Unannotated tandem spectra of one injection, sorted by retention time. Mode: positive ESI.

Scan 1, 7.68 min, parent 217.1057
- 123.842 11%
- 131.977 8%
- 169.941 8%
- 183.092 5%
- 198.082 7%
- 199.107 10%
- 215.026 5%
- 217.105 100%

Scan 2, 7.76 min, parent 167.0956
- 82.053 6%
- 84.044 6%
- 84.949 4%
- 85.041 5%
- 119.958 5%
- 121.056 4%
- 123.874 5%
- 124.087 100%
- 125.069 5%
- 125.089 11%
- 125.965 4%
- 148.082 10%
- 149.081 4%
- 150.069 10%
- 150.991 5%
- 152.009 4%
- 167.096 15%

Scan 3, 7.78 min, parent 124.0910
- 83.059 100%
- 84.043 82%
- 107.057 32%
- 113.964 37%
- 116.979 60%
- 121.969 35%

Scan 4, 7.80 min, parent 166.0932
- 83.066 4%
- 84.045 3%
- 84.961 3%
- 85.042 3%
- 121.948 2%
- 123.094 3%
- 124.067 3%
- 124.087 73%
- 125.072 11%
- 126.090 6%
- 142.965 3%
- 148.090 8%
- 150.071 2%
- 166.097 100%

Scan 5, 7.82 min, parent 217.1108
- 157.079 86%
- 160.113 72%
- 171.098 76%
- 174.103 90%
- 199.057 59%
- 199.092 72%
- 206.011 100%
- 215.018 79%

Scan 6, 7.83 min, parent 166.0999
- 83.062 4%
- 97.077 3%
- 98.071 3%
- 108.084 4%
- 120.079 5%
- 121.082 3%
- 124.087 86%
- 125.086 14%
- 142.969 3%
- 148.083 3%
- 148.095 3%
- 149.076 6%
- 150.057 3%
- 166.097 100%

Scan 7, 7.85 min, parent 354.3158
- 75.026 22%
- 76.990 8%
- 80.945 7%
- 83.088 7%
- 85.100 6%
- 95.016 14%
- 97.066 7%
- 105.072 8%
- 107.049 13%
- 111.119 9%
- 113.078 7%
- 117.073 14%
- 125.015 6%
- 131.090 12%
- 135.037 7%
- 140.056 7%
- 147.038 7%
- 147.082 6%
- 149.106 8%
- 162.909 8%
- 191.147 8%
- 196.148 6%
- 223.099 16%
- 230.020 6%
- 230.145 11%
- 313.299 23%
- 331.262 15%
- 331.301 100%
- 332.309 13%
- 333.299 7%
- 349.267 6%
- 349.307 12%
- 351.016 8%
- 352.060 12%
- 352.221 12%
- 354.317 35%

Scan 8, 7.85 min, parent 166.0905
- 95.050 3%
- 102.968 4%
- 108.037 3%
- 120.081 7%
- 124.045 4%
- 124.087 100%
- 125.083 19%
- 139.085 4%
- 148.087 16%

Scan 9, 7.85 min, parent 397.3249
- 80.947 14%
- 131.056 20%
- 135.003 17%
- 137.134 17%
- 166.123 22%
- 182.894 17%
- 195.119 12%
- 195.970 24%
- 215.213 16%
- 215.934 13%
- 219.041 23%
- 222.145 16%
- 223.988 18%
- 225.070 20%
- 243.065 19%
- 253.150 24%
- 260.935 12%
- 260.959 32%
- 277.115 17%
- 300.051 16%
- 331.875 14%
- 337.109 30%
- 338.105 23%
- 339.187 18%
- 340.050 14%
- 346.994 25%
- 351.156 17%
- 356.008 15%
- 356.847 19%
- 356.997 14%
- 366.064 17%
- 386.943 17%
- 387.006 17%
- 395.153 18%
- 395.250 14%
- 397.330 100%

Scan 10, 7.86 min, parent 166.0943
- 84.959 3%
- 97.967 3%
- 107.062 4%
- 122.073 3%
- 124.087 100%
- 125.084 8%
- 148.088 8%
- 149.080 3%
- 166.097 59%

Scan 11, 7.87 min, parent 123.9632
- 83.060 4%
- 84.028 3%
- 105.032 2%
- 107.060 4%
- 115.949 3%
- 121.969 3%
- 123.964 100%

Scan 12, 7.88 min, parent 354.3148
- 87.060 9%
- 90.978 17%
- 97.100 6%
- 107.052 5%
- 117.071 16%
- 124.085 11%
- 125.096 6%
- 131.075 7%
- 131.093 11%
- 145.099 7%
- 148.008 8%
- 150.061 7%
- 153.071 9%
- 157.990 7%
- 163.079 8%
- 165.088 8%
- 189.129 8%
- 216.892 6%
- 226.948 6%
- 229.125 8%
- 231.126 8%
- 250.961 7%
- 257.136 6%
- 309.905 6%
- 310.293 6%
- 313.297 8%
- 314.263 5%
- 331.300 52%
- 332.308 20%
- 333.303 14%
- 349.281 10%
- 349.313 21%
- 350.312 7%
- 352.181 6%
- 352.437 7%
- 354.317 100%

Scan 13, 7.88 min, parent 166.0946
- 84.045 4%
- 107.062 4%
- 123.089 3%
- 124.087 90%
- 125.078 14%
- 148.089 8%
- 149.079 5%
- 166.097 100%

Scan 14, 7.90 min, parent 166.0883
- 85.041 3%
- 120.075 4%
- 124.087 100%
- 125.067 5%
- 125.086 11%
- 126.088 4%
- 138.089 3%
- 148.087 7%

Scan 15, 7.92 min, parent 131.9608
- 86.097 12%
- 121.966 100%
- 122.970 4%
- 131.961 11%

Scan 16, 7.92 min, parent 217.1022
- 80.948 9%
- 90.973 5%
- 105.037 8%
- 123.089 4%
- 129.068 5%
- 133.925 6%
- 149.081 7%
- 176.937 5%
- 178.101 6%
- 180.061 4%
- 189.076 7%
- 205.087 4%
- 217.103 100%

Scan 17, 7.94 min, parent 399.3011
- 93.066 21%
- 101.073 39%
- 138.059 29%
- 152.972 30%
- 197.081 37%
- 199.072 38%
- 206.881 22%
- 215.017 24%
- 223.097 34%
- 240.943 45%
- 241.122 41%
- 241.147 30%
- 244.843 21%
- 245.928 22%
- 247.937 33%
- 299.171 47%
- 337.105 54%
- 339.110 61%
- 352.087 24%
- 353.230 32%
- 369.177 45%
- 369.386 46%
- 370.341 21%
- 378.003 100%
- 378.245 59%
- 379.010 33%
- 387.007 51%
- 397.288 38%

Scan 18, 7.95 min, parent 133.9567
- 74.935 6%
- 122.941 8%
- 122.973 12%
- 123.966 100%

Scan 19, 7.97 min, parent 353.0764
- 77.007 11%
- 79.009 9%
- 80.949 12%
- 83.089 11%
- 99.064 10%
- 105.036 8%
- 107.054 8%
- 121.066 10%
- 131.088 11%
- 147.012 11%
- 147.089 19%
- 150.102 11%
- 152.044 8%
- 155.183 9%
- 167.909 12%
- 175.038 9%
- 181.987 9%
- 204.101 7%
- 223.056 8%
- 229.003 8%
- 255.127 8%
- 265.256 9%
- 278.184 9%
- 291.880 10%
- 294.159 10%
- 313.283 25%
- 314.289 19%
- 331.306 100%
- 332.303 17%
- 334.204 8%
- 335.144 9%
- 349.215 8%
- 349.307 9%
- 350.311 9%
- 351.167 11%
- 351.214 22%

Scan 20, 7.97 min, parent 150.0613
- 78.045 24%
- 83.061 23%
- 92.050 15%
- 105.029 58%
- 108.923 20%
- 137.972 17%
- 139.978 21%
- 150.063 100%

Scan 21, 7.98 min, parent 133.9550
- 123.964 100%

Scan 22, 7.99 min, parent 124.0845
- 84.045 1%
- 107.060 1%
- 115.948 1%
- 124.086 100%

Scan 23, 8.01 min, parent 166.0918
- 84.044 4%
- 107.063 3%
- 124.087 100%
- 125.043 4%
- 125.083 15%
- 148.090 3%

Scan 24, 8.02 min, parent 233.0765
- 109.062 5%
- 111.118 5%
- 124.093 9%
- 134.970 6%
- 148.112 5%
- 150.068 7%
- 163.094 8%
- 190.098 5%
- 204.158 10%
- 209.078 8%
- 215.131 6%
- 218.127 5%
- 221.158 8%
- 231.148 8%
- 233.079 100%

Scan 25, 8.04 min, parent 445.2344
- 128.953 6%
- 132.098 6%
- 153.163 6%
- 174.786 7%
- 177.026 6%
- 197.008 5%
- 220.930 6%
- 220.971 6%
- 235.134 7%
- 253.905 7%
- 256.813 5%
- 259.090 7%
- 299.971 5%
- 303.226 7%
- 304.157 5%
- 315.098 13%
- 321.245 9%
- 342.946 5%
- 359.205 9%
- 367.209 8%
- 371.162 7%
- 386.029 7%
- 389.168 6%
- 389.204 6%
- 390.176 8%
- 397.317 6%
- 399.244 11%
- 400.251 6%
- 401.242 5%
- 420.246 6%
- 442.239 5%
- 442.321 9%
- 443.240 10%
- 443.297 10%
- 443.330 63%
- 445.235 100%

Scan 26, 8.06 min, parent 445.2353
- 80.948 6%
- 101.073 6%
- 104.012 5%
- 113.061 5%
- 130.101 5%
- 165.088 7%
- 171.048 5%
- 182.989 4%
- 183.065 5%
- 184.811 5%
- 194.079 5%
- 259.035 8%
- 259.133 8%
- 333.101 4%
- 337.106 8%
- 342.814 5%
- 353.892 4%
- 373.196 4%
- 375.333 5%
- 378.224 5%
- 383.239 5%
- 389.166 9%
- 390.051 6%
- 390.184 4%
- 403.209 4%
- 403.858 4%
- 408.278 6%
- 443.208 10%
- 443.272 10%
- 443.334 36%
- 445.230 100%

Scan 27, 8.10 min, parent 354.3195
- 77.005 15%
- 83.083 5%
- 85.050 6%
- 95.018 9%
- 100.059 5%
- 111.048 5%
- 113.022 9%
- 113.078 7%
- 117.074 10%
- 131.085 23%
- 139.074 10%
- 147.084 12%
- 149.103 8%
- 170.977 5%
- 175.135 5%
- 181.081 10%
- 226.947 6%
- 231.095 6%
- 233.104 7%
- 250.118 5%
- 298.920 6%
- 300.157 6%
- 313.266 6%
- 313.298 40%
- 314.195 7%
- 314.296 13%
- 316.294 6%
- 331.304 100%
- 332.309 10%
- 333.295 6%
- 338.187 6%
- 349.236 8%
- 349.324 8%
- 352.119 14%
- 352.202 7%
- 354.322 48%

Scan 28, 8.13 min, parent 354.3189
- 75.024 4%
- 77.006 21%
- 83.086 8%
- 85.047 5%
- 93.039 6%
- 95.016 9%
- 99.062 6%
- 102.036 5%
- 112.994 8%
- 117.077 12%
- 127.095 5%
- 131.089 20%
- 141.106 4%
- 147.085 10%
- 149.095 4%
- 161.098 5%
- 181.107 5%
- 213.206 5%
- 226.955 8%
- 227.094 5%
- 230.145 6%
- 242.856 5%
- 265.125 5%
- 291.208 5%
- 295.163 9%
- 313.292 23%
- 314.290 12%
- 330.868 5%
- 331.303 100%
- 332.303 38%
- 333.206 4%
- 333.308 7%
- 349.310 16%
- 352.176 4%
- 352.223 9%
- 354.321 64%

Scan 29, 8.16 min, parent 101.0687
- 89.001 6%
- 89.012 6%
- 101.072 100%

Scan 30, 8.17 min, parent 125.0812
- 83.061 9%
- 84.044 4%
- 121.966 3%
- 125.083 100%

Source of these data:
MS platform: impact
Sample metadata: run type: blank; method: C18 reverse phase, ESI positive, Maxis Impact HD
Data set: Malawi Legume Study
Tags: Stool, metabolomics
Accession: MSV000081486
